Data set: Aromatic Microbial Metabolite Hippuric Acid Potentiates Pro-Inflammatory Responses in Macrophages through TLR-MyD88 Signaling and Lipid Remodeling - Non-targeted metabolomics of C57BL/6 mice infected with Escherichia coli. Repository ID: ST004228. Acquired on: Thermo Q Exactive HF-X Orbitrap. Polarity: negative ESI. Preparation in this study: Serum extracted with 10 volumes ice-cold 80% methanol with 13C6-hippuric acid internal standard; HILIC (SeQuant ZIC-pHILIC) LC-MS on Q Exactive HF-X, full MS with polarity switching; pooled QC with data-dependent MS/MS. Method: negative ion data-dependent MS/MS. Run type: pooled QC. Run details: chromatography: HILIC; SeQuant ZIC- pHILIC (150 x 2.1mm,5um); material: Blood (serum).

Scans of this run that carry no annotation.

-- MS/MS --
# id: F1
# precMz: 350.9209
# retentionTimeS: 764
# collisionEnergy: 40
Product m/z   rel. int.
-----------------------
    78.9590          20
   156.9462          75
   174.9567         100

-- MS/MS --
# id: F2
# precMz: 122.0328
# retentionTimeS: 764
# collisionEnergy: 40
Product m/z   rel. int.
-----------------------
    94.0296         100

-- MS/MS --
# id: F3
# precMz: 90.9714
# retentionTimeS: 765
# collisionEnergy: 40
Product m/z   rel. int.
-----------------------
    59.9672           7
    74.9907         100

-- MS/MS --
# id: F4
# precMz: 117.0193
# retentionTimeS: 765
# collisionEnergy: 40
Product m/z   rel. int.
-----------------------
    99.9258         100

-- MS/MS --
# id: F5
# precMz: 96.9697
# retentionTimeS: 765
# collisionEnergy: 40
Product m/z   rel. int.
-----------------------
    78.9591         100
    78.9669          33
    96.9697          14

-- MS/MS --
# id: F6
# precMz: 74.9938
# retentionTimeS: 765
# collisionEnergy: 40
Product m/z   rel. int.
-----------------------
    59.9672         100
    73.0294           6
    74.9900          92
    74.9943          33

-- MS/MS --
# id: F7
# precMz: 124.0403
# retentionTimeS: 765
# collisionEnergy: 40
Product m/z   rel. int.
-----------------------
    64.0330          26
    78.9594          38
    89.1210          28
   124.0407         100

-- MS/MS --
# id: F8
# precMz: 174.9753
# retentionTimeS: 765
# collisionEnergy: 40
Product m/z   rel. int.
-----------------------
    78.9591          46
   156.9462         100

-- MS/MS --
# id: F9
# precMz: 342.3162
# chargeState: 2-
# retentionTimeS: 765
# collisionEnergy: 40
Product m/z   rel. int.
-----------------------
    78.9592          22
    87.2731          12
    94.2640          12
   146.5186          11
   170.7553          12
   182.1011          12
   226.2795          21
   226.3054          22
   298.8400          18
   303.3234          40
   304.2620          24
   315.8193          12
   317.7479          14
   342.3163         100

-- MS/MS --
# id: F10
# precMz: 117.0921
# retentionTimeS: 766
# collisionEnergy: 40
Product m/z   rel. int.
-----------------------
    99.9258         100

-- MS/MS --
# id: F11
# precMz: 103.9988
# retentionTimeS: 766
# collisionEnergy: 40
Product m/z   rel. int.
-----------------------
    50.6931          67
    52.8787          72
    60.0089         100
    62.9120          87
    63.9736          68
    72.1327          70
    86.3969          81

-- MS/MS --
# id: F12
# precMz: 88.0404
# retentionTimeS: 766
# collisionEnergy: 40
Product m/z   rel. int.
-----------------------
    67.0311          24
    78.9588          71
    80.9631          66
    88.0402         100

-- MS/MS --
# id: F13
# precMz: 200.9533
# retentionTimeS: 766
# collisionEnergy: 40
Product m/z   rel. int.
-----------------------
    78.9590          16
   156.9462         100
   200.9532          99

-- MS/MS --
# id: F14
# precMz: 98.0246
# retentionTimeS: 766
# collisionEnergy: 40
Product m/z   rel. int.
-----------------------
    50.4517           7
    55.3206           8
    59.5496           8
    98.0247         100

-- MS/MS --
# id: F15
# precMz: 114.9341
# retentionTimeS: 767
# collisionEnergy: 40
Product m/z   rel. int.
-----------------------
    97.0297           7
    97.9314          23
   101.9599           8
   114.9338         100

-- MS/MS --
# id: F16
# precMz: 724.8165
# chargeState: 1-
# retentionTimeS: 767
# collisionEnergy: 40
Product m/z   rel. int.
-----------------------
    63.9161           8
    78.9588          13
   119.0870           8
   156.9462          58
   174.9567         100
   230.2122          10
   258.8796          10
   276.8925          13
   304.2444           9
   336.8692          29
   350.9221          10
   354.8817          17
   372.8932          99
   548.8596          12

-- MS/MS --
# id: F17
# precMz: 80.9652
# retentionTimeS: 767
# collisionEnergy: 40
Product m/z   rel. int.
-----------------------
    62.9640           4
    78.9591          44
    80.9653         100

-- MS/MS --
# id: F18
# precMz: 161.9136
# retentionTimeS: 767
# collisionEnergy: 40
Product m/z   rel. int.
-----------------------
   115.9207         100
   161.9131          16

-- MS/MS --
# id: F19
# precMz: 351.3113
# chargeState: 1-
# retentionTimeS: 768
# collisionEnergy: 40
Product m/z   rel. int.
-----------------------
    78.9591          23
   156.9462          75
   174.9567         100

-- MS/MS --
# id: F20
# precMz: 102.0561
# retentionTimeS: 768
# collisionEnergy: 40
Product m/z   rel. int.
-----------------------
    73.0294          91
    93.9800          78
   102.0563         100

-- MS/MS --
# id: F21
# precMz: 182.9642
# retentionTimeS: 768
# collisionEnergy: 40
Product m/z   rel. int.
-----------------------
    90.9236         100
    98.8699          26
   112.9616          33
   123.0092          51
   153.0070          64

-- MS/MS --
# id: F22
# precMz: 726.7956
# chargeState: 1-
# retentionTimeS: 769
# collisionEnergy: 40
Product m/z   rel. int.
-----------------------
    78.9591           8
   156.9465          10
   276.8895           8
   278.8684          24
   338.8578           7
   356.8559          44
   374.8671         100
   550.8320          22

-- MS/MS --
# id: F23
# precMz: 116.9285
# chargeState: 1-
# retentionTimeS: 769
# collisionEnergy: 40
Product m/z   rel. int.
-----------------------
    69.5756           8
    81.0456           7
   100.9259         100

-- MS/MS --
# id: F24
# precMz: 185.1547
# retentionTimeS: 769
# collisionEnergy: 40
Product m/z   rel. int.
-----------------------
   141.0927           6
   185.1547         100

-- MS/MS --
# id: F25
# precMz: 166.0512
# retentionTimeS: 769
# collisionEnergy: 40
Product m/z   rel. int.
-----------------------
    68.9957           2
    79.9574          52
    80.9651           3
   136.0531           5
   150.0094           5
   166.0540         100

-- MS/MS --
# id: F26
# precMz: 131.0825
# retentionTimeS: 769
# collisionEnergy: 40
Product m/z   rel. int.
-----------------------
   113.5881          59
   131.0821         100

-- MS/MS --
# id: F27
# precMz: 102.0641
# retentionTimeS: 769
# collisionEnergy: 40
Product m/z   rel. int.
-----------------------
    60.2976          33
    67.6540          34
    73.0293          47
   102.0642         100

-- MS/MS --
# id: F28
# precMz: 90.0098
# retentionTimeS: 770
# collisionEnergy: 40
Product m/z   rel. int.
-----------------------
    90.0098         100

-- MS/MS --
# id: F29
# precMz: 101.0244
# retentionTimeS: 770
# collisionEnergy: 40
Product m/z   rel. int.
-----------------------
    50.1254          92
    54.0847          84
    54.6911         100
    97.8160          96

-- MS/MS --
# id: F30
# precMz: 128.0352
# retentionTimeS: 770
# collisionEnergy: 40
Product m/z   rel. int.
-----------------------
    64.7444          35
   103.1404          32
   117.4692          32
   128.0354         100

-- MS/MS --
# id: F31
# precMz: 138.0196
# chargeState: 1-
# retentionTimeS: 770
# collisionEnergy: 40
Product m/z   rel. int.
-----------------------
    82.1839          49
    95.2683          65
   101.6494          49
   109.0248         100

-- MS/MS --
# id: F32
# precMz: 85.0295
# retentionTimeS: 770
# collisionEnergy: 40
Product m/z   rel. int.
-----------------------
    51.6612          18
    59.7670          23
    65.1269          19
    85.0295         100

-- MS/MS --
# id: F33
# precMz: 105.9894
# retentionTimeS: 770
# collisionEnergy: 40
Product m/z   rel. int.
-----------------------
    59.9964         100
    78.9592          16
   105.9894          10

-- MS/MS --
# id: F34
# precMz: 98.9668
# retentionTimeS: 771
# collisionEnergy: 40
Product m/z   rel. int.
-----------------------
    57.0342         100
    64.5862          79

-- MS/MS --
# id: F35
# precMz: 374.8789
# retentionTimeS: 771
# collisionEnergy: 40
Product m/z   rel. int.
-----------------------
    78.9590          36
   156.9465          32
   216.9124           4
   246.8189           6
   260.8778           5
   276.8899          40
   278.8673          72
   278.9207           4
   282.1282           4
   338.8588          75
   356.8567         100

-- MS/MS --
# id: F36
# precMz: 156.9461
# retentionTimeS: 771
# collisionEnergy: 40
Product m/z   rel. int.
-----------------------
    78.9590         100
   156.9461          82

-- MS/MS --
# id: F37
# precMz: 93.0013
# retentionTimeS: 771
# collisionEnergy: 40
Product m/z   rel. int.
-----------------------
    65.0396          96
    73.0115          38
    74.9908         100
    76.9876          59
    93.0015          31

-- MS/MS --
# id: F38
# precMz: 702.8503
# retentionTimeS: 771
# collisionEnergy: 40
Product m/z   rel. int.
-----------------------
   156.9460          52
   158.1007           8
   174.9565         100
   265.9235           9
   290.2579           9
   350.9224          47
   401.7413           9

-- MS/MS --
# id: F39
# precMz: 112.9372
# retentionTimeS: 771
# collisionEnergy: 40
Product m/z   rel. int.
-----------------------
    68.9957          75
    79.9574          15
    81.0964           8
    86.8946           7
   112.9373         100

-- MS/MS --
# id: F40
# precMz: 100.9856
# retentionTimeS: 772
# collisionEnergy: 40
Product m/z   rel. int.
-----------------------
    72.7950         100
    92.6962          94

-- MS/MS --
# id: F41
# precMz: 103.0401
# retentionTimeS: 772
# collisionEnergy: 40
Product m/z   rel. int.
-----------------------
    51.9482          93
    77.6818         100
    94.3209          90

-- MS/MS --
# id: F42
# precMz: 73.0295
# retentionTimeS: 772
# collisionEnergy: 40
Product m/z   rel. int.
-----------------------
    54.9103           1
    73.0295         100

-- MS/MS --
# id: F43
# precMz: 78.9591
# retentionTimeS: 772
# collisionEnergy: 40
Product m/z   rel. int.
-----------------------
    78.9190           2
    78.9590         100

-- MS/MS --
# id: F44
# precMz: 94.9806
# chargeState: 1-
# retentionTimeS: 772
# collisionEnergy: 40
Product m/z   rel. int.
-----------------------
    56.5911           4
    64.5881           4
    77.9696         100
    78.5099           4

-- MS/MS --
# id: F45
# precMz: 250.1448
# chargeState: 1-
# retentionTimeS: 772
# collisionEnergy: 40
Product m/z   rel. int.
-----------------------
    71.0929           2
    78.9590          15
   178.0511          10
   216.8512           8
   217.8486           2
   218.1182           3
   231.8749          16
   232.8710           5
   234.1142           3
   250.1452         100

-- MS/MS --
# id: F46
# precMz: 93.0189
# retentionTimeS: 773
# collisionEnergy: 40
Product m/z   rel. int.
-----------------------
    65.0396         100
    73.0116          44
    74.9908          96
    76.9875          52

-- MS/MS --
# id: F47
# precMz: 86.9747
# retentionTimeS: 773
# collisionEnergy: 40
Product m/z   rel. int.
-----------------------
    78.9590         100

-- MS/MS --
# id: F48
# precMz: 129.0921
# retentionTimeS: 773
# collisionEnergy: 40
Product m/z   rel. int.
-----------------------
    58.1635          10
    66.6034          10
    86.1039          13
   129.0922         100

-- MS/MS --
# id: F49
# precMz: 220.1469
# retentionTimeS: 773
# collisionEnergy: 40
Product m/z   rel. int.
-----------------------
    55.0443           1
   148.0530           6
   205.1234          28
   220.1471         100

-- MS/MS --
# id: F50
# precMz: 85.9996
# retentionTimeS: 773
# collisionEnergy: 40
Product m/z   rel. int.
-----------------------
    51.7987           9
    57.5398           9
    67.8620          10
    85.9996         100

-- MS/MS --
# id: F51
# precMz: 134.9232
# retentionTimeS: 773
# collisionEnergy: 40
Product m/z   rel. int.
-----------------------
    81.9032          69
    93.0347          95
   107.0504         100

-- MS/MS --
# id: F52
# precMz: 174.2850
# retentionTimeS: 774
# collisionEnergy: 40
Product m/z   rel. int.
-----------------------
    78.9590          45
   156.9461         100

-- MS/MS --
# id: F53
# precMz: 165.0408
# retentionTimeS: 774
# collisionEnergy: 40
Product m/z   rel. int.
-----------------------
    74.9906          12
    93.0012           6
   121.0295          17
   149.0095         100
   165.0411          21

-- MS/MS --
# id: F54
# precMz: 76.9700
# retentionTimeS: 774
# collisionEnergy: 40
Product m/z   rel. int.
-----------------------
    59.9672           3
    59.9851           2
    61.9641           1
    76.9701         100

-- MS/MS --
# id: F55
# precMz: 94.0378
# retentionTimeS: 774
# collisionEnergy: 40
Product m/z   rel. int.
-----------------------
    66.0347           7
    75.9901           2
    76.9700           8
    94.0379         100

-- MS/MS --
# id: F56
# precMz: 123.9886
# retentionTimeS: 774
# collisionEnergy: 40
Product m/z   rel. int.
-----------------------
    56.0991          89
    69.5673         100
    76.6935          92
    78.5635          95
    80.9440          93
    82.8261          87

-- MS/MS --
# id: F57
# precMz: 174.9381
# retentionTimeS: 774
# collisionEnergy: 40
Product m/z   rel. int.
-----------------------
    78.9590          43
   156.9461         100

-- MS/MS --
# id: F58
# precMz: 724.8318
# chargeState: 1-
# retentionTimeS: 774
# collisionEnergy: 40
Product m/z   rel. int.
-----------------------
    74.0641           7
    78.9588          12
   156.9462          56
   174.9569         100
   227.1759           8
   258.8823          13
   276.8917          10
   336.8683          38
   350.9210          12
   354.8792          26
   355.6950           8
   372.8934          99
   522.2521           9
   548.8561          13

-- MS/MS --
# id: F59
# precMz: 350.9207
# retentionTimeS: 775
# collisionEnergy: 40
Product m/z   rel. int.
-----------------------
    78.9590          21
   156.9461          79
   174.9568         100

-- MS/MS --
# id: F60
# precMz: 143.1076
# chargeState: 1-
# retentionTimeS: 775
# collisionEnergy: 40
Product m/z   rel. int.
-----------------------
    58.5541          64
    61.2813          72
    84.1269          81
    99.9258         100
   113.8020          67

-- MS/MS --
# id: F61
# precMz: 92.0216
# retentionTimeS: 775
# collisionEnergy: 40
Product m/z   rel. int.
-----------------------
    59.9671           5
    60.9665           8
    74.9906          24
    75.9902         100
    75.9943          14
    92.0215          12

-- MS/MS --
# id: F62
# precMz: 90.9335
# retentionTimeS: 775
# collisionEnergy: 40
Product m/z   rel. int.
-----------------------
    59.9671           6
    74.9907         100
    90.9336           8

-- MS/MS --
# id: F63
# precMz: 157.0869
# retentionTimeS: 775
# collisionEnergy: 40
Product m/z   rel. int.
-----------------------
    78.9590         100

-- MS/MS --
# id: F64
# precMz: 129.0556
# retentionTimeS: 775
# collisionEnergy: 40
Product m/z   rel. int.
-----------------------
    51.1455         100
    63.9775          96
    94.6122          86

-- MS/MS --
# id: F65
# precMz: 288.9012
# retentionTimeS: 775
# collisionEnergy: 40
Product m/z   rel. int.
-----------------------
   112.9372         100

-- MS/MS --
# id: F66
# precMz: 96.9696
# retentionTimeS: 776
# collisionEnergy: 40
Product m/z   rel. int.
-----------------------
    78.9591         100
    78.9668          28
    96.9696          14

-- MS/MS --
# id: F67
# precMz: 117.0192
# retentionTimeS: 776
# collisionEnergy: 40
Product m/z   rel. int.
-----------------------
    99.9258         100

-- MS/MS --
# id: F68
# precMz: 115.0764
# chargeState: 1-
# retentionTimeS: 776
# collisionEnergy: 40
Product m/z   rel. int.
-----------------------
    56.3871          14
    62.5597          11
    87.9807          11
    99.9260         100
   103.4166          11

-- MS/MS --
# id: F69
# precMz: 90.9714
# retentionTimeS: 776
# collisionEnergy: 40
Product m/z   rel. int.
-----------------------
    59.9671           6
    74.9907         100

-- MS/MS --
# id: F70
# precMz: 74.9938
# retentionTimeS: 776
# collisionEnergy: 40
Product m/z   rel. int.
-----------------------
    59.9671         100
    73.0293           5
    74.9907          84
    74.9941          46

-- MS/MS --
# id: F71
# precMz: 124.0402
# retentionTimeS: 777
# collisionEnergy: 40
Product m/z   rel. int.
-----------------------
    56.9363          25
    82.8790          28
    94.0294          34
    96.0443          25
   124.0399         100

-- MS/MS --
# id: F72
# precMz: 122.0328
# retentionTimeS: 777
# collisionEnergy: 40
Product m/z   rel. int.
-----------------------
    94.0296         100
    94.8072          33

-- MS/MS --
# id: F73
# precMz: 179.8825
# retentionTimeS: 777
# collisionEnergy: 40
Product m/z   rel. int.
-----------------------
    78.9591          16
    82.1184           3
    86.9984           3
    99.9258          51
   115.9204          15
   135.0451           6
   179.8823         100

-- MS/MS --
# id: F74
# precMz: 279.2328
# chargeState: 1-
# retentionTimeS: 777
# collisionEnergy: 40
Product m/z   rel. int.
-----------------------
    78.8968          23
    78.9588          28
   156.9461          39
   230.0464          45
   260.9219          41
   279.2339         100

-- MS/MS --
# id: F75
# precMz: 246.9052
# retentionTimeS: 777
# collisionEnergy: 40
Product m/z   rel. int.
-----------------------
   121.8939           5
   226.2542          15
   246.9051         100

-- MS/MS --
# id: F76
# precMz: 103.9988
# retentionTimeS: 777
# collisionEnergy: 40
Product m/z   rel. int.
-----------------------
    50.0403          89
    54.4557          98
    68.2068         100
    78.4583          86

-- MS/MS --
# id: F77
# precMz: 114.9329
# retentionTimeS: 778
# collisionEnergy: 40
Product m/z   rel. int.
-----------------------
    58.8972           7
    97.9313          33
   114.9337         100

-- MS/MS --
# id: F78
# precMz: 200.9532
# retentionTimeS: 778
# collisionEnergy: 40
Product m/z   rel. int.
-----------------------
    78.9591          17
    80.9162           4
   156.9461          96
   200.9533         100

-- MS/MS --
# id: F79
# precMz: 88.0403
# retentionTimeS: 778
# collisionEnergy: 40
Product m/z   rel. int.
-----------------------
    78.9590          29
    80.9632          38
    88.0402         100

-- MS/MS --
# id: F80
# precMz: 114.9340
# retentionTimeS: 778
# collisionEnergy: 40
Product m/z   rel. int.
-----------------------
    71.0501          11
    79.9571           4
    97.9312          30
   114.9337         100

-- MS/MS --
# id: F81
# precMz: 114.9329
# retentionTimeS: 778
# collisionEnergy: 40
Product m/z   rel. int.
-----------------------
    71.0502          10
    97.9315          27
   114.9338         100

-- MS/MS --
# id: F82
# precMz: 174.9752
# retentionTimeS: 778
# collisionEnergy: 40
Product m/z   rel. int.
-----------------------
    78.9590          46
   156.9461         100

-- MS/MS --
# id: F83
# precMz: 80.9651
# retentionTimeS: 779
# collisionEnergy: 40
Product m/z   rel. int.
-----------------------
    55.9241           4
    78.9591          50
    80.9653         100

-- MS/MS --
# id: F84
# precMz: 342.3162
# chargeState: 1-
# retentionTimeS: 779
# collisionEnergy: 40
Product m/z   rel. int.
-----------------------
    62.9640          14
    78.9590          47
   103.9118           9
   298.8410          28
   303.3229          29
   342.3161         100

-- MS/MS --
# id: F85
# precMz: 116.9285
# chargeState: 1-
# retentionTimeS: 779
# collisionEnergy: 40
Product m/z   rel. int.
-----------------------
   100.9259         100
   112.6802           6

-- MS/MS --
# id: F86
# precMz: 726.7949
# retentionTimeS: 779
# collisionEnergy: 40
Product m/z   rel. int.
-----------------------
    78.9588           6
   156.9462           8
   276.8900           7
   278.8678          20
   338.8614           5
   356.8565          46
   374.8670         100
   550.8324          19

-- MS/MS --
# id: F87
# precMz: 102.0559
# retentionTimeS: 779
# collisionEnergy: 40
Product m/z   rel. int.
-----------------------
    59.2738          49
    66.7278          54
    73.0294          62
   102.0562         100

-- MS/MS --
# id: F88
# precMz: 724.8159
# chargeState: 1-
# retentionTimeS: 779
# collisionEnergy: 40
Product m/z   rel. int.
-----------------------
    78.9587          12
   147.0466           8
   156.9461          56
   174.9567          74
   258.8825          10
   276.8933          12
   336.8686          30
   354.8816          14
   372.8916         100
   548.8588          14
   721.5648          10

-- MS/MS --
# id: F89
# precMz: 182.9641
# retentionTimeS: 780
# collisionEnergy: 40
Product m/z   rel. int.
-----------------------
    90.0621          43
    90.9237         100
   112.9611          53
   123.0079          57
   139.1128          57
   153.0060          97

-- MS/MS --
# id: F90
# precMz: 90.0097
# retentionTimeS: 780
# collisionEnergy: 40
Product m/z   rel. int.
-----------------------
    52.9689           1
    70.9249           1
    90.0097         100

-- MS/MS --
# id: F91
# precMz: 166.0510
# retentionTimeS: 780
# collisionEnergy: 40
Product m/z   rel. int.
-----------------------
    68.9957           3
    79.9573          53
    80.9652           2
   136.0528           5
   150.0098           5
   166.0539         100
